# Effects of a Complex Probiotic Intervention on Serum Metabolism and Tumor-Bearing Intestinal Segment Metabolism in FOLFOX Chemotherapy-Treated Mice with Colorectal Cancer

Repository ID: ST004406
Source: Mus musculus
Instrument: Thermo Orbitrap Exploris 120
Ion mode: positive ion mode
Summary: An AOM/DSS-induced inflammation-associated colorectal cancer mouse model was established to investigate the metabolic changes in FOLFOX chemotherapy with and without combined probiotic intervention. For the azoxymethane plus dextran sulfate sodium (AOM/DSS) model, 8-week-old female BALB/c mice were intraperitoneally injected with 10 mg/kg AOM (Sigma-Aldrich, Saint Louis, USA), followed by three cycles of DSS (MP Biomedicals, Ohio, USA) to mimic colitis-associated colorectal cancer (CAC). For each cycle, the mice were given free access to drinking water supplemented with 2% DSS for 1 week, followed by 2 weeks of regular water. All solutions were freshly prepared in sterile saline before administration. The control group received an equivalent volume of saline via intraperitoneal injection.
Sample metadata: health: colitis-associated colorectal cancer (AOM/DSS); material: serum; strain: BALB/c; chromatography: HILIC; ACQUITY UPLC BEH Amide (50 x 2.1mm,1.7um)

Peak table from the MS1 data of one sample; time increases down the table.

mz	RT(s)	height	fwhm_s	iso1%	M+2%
210.088	244	6.5e4	3	-	-
156.077	245	2.2e6	17	6	-
229.119	245	1.2e6	4	11	-
122.081	245	6.6e5	17	-	-
133.097	245	2.3e5	20	-	-
266.173	245	1.2e5	19	-	-
301.141	245	1.1e5	20	-	-
249.108	247	2.1e5	6	-	-
295.096	247	1.7e5	5	-	-
188.055	247	1.2e5	5	-	-
231.098	247	1.2e5	5	-	-
205.082	247	1.1e6	6	-	-
142.939	247	6.8e5	5	-	-
144.982	247	5.2e5	54	5	47
133.061	247	4.5e5	6	-	-
242.079	247	3.1e5	6	-	-
114.055	247	2.2e5	46	-	-
134.045	247	1.9e5	5	-	-
338.342	247	1.7e5	5	-	-
220.916	247	1.5e5	3	-	-
277.180	247	9.7e4	5	-	-
240.906	247	9.5e4	4	-	-
218.975	247	8.5e4	4	-	-
88.039	247	7.4e4	7	-	-
234.185	247	6.9e4	6	-	-
215.082	247	6.7e4	7	-	-
136.064	247	6.2e4	5	-	-
141.066	247	6.2e4	96	-	-
230.175	247	5.6e4	99	-	-
276.196	248	5.3e5	5	18	-
137.983	248	3.5e5	3	-	-
310.176	248	2.6e5	5	-	-
158.913	248	1.9e5	5	-	-
257.933	248	1.5e5	3	-	-
191.066	248	1.2e5	4	-	-
212.165	248	7.6e4	94	-	-
407.229	248	6.9e4	42	-	-
100.039	248	5.2e4	5	-	-
279.232	248	4.9e4	82	-	-
333.140	249	1.8e6	3	12	-
128.071	249	1.8e6	17	7	-
226.084	249	8.8e5	5	7	-
262.888	249	6.0e5	5	-	-
278.862	249	3.2e5	5	-	-
288.253	249	2.4e5	5	-	-
144.066	249	2.4e5	41	-	-
226.180	249	1.5e5	89	-	-
244.191	249	1.2e5	89	-	-
414.786	249	7.3e4	5	-	-
294.836	249	6.3e4	5	-	-
89.035	249	5.3e4	14	-	-
82.065	249	4.8e4	38	-	-
84.044	250	1.2e6	6	5	-
154.074	250	6.7e5	8	-	-
148.061	250	5.0e5	9	5	15
309.129	250	4.8e5	3	16	-
235.092	250	4.5e5	4	-	-
382.837	250	3.7e5	5	-	-
132.066	250	2.5e5	7	-	-
298.101	250	2.0e5	5	-	-
337.143	250	1.7e5	104	-	-
219.098	250	1.7e5	7	-	-
262.103	250	1.6e5	4	-	-
166.053	250	1.5e5	7	-	-
164.046	250	1.5e5	6	-	-
213.066	250	1.4e5	47	-	-
259.093	250	1.3e5	4	-	-
166.086	250	1.3e5	109	-	-
148.074	250	1.2e5	7	-	-
202.071	250	1.0e5	5	-	-
213.087	250	9.0e4	4	-	-
182.081	250	7.1e4	107	-	-
496.340	250	6.5e4	7	-	-
408.180	250	6.5e4	102	-	-
155.046	250	5.5e4	32	-	-
194.102	250	4.8e4	19	-	-
159.077	250	1.1e6	5	-	-
305.146	250	9.0e5	3	-	-
164.921	250	2.2e5	10	-	-
284.870	250	1.7e5	5	-	-
300.844	250	1.2e5	6	-	-
404.819	250	8.7e4	5	-	-
142.061	250	7.1e4	15	-	-
420.794	250	6.8e4	5	-	-
288.119	250	6.5e4	4	-	-
365.174	251	1.6e5	9	15	-
180.895	251	1.4e5	15	-	-
168.077	251	1.2e5	54	-	-
147.069	251	7.9e4	9	-	-
306.852	251	6.5e4	5	-	-
322.826	251	6.2e4	6	-	-
271.129	251	5.4e4	12	-	-
285.120	251	5.0e4	7	-	-
203.139	252	3.8e5	11	9	-
232.141	252	1.9e5	7	-	-
365.203	252	4.9e4	6	-	-
259.140	252	4.6e4	9	-	-
247.129	253	2.4e5	11	-	-
174.135	253	2.1e5	9	-	-
188.176	253	1.2e5	62	-	-
174.099	253	9.7e4	14	-	-
229.155	253	4.7e4	13	-	-
257.150	253	4.7e4	15	-	-
126.066	253	4.7e4	48	-	-
180.088	254	2.6e5	4	-	-
351.159	254	1.6e5	10	-	-
233.113	254	1.4e5	4	-	-
182.058	254	4.8e4	3	-	-
327.080	254	4.0e5	3	-	-
204.134	254	9.9e4	14	-	-
212.043	255	2.0e5	4	-	-
143.082	255	8.3e4	81	-	-
173.021	255	7.9e4	12	-	-
214.059	255	5.4e4	14	-	-
429.211	256	5.9e4	32	-	-
111.067	256	5.7e4	26	-	-
266.160	257	2.3e5	5	-	-
211.192	257	6.4e4	34	-	-
304.162	257	5.0e4	4	-	-
253.202	258	6.7e4	62	-	-
128.954	258	7.9e4	33	-	-
597.786	259	1.2e5	6	62	-
257.100	259	4.9e4	75	-	-
551.239	261	7.3e4	5	-	-
347.151	261	5.7e4	42	-	-
156.068	262	1.0e5	10	-	-
198.135	262	9.9e4	6	-	-
156.949	262	9.2e4	32	-	-
134.967	262	4.8e4	34	-	-
369.225	262	4.6e4	3	-	-
140.093	263	3.9e5	21	7	-
269.115	263	5.1e4	6	-	-
172.923	265	6.3e4	33	-	-
239.187	265	6.2e4	58	-	-
255.134	266	3.0e5	11	12	-
158.104	266	6.8e4	15	-	-
404.175	267	1.7e5	6	22	-
332.193	267	6.2e4	10	-	-
225.124	267	5.9e5	10	12	-
712.832	267	1.9e5	5	57	-
662.308	267	1.6e5	3	76	-
156.069	267	1.5e5	17	-	-
239.139	267	1.1e5	18	-	-
337.172	268	2.1e6	10	13	2
295.150	268	2.3e5	13	12	-
144.928	268	5.8e4	38	-	-
783.335	271	2.5e5	3	77	-
791.848	271	1.5e5	3	66	-
794.326	271	1.3e5	2	64	-
187.144	271	5.5e4	7	-	-
233.150	272	7.5e5	4	-	-
124.087	272	1.4e5	62	-	-
278.135	272	7.8e4	3	-	-
318.130	273	1.8e5	64	-	-
266.173	273	9.2e4	47	-	-
200.041	273	4.6e4	35	-	-
820.869	274	1.9e6	5	82	-
861.385	274	1.3e5	3	89	-
219.134	274	8.6e4	9	-	-
156.090	274	5.3e4	27	-	-
263.160	274	5.2e4	29	-	-
272.124	274	4.7e4	46	-	-
770.345	275	4.7e5	5	78	-
831.860	275	3.2e5	5	81	-
156.069	275	1.7e5	18	-	-
781.336	275	8.8e4	5	75	-
842.850	275	7.8e4	5	85	-
839.847	275	7.7e4	5	71	-
288.087	275	6.9e4	40	-	-
359.125	276	2.1e5	40	17	-
291.155	276	1.4e5	11	-	-
205.118	276	1.4e5	17	-	-
599.615	276	9.8e4	5	79	-
318.202	276	4.9e4	5	-	-
898.920	277	4.2e5	5	90	-
375.099	277	1.5e5	37	-	-
848.395	277	1.5e5	4	75	-
606.943	277	1.2e5	5	91	-
247.165	277	7.8e4	17	-	-
969.596	277	7.0e4	13	-	-
1096.540	277	6.0e4	17	77	-
252.157	277	5.4e4	85	-	-
815.857	277	5.1e4	3	-	-
982.988	278	4.4e5	3	-	-
982.739	278	3.7e5	3	87	-
293.171	278	2.3e5	16	22	-
281.048	278	2.3e5	19	-	-
982.488	278	2.3e5	3	87	-
977.494	278	1.6e5	3	-	-
977.244	278	1.6e5	4	74	-
988.234	278	1.3e5	3	82	-
206.055	278	1.1e5	6	-	-
988.484	278	1.1e5	3	-	-
275.160	278	1.0e5	15	-	-
791.189	278	8.7e4	3	-	-
386.124	278	8.6e4	43	-	-
1098.162	278	7.8e4	16	68	-
782.196	278	7.7e4	3	-	-
1096.288	278	7.6e4	19	-	-
986.733	278	6.7e4	3	-	-
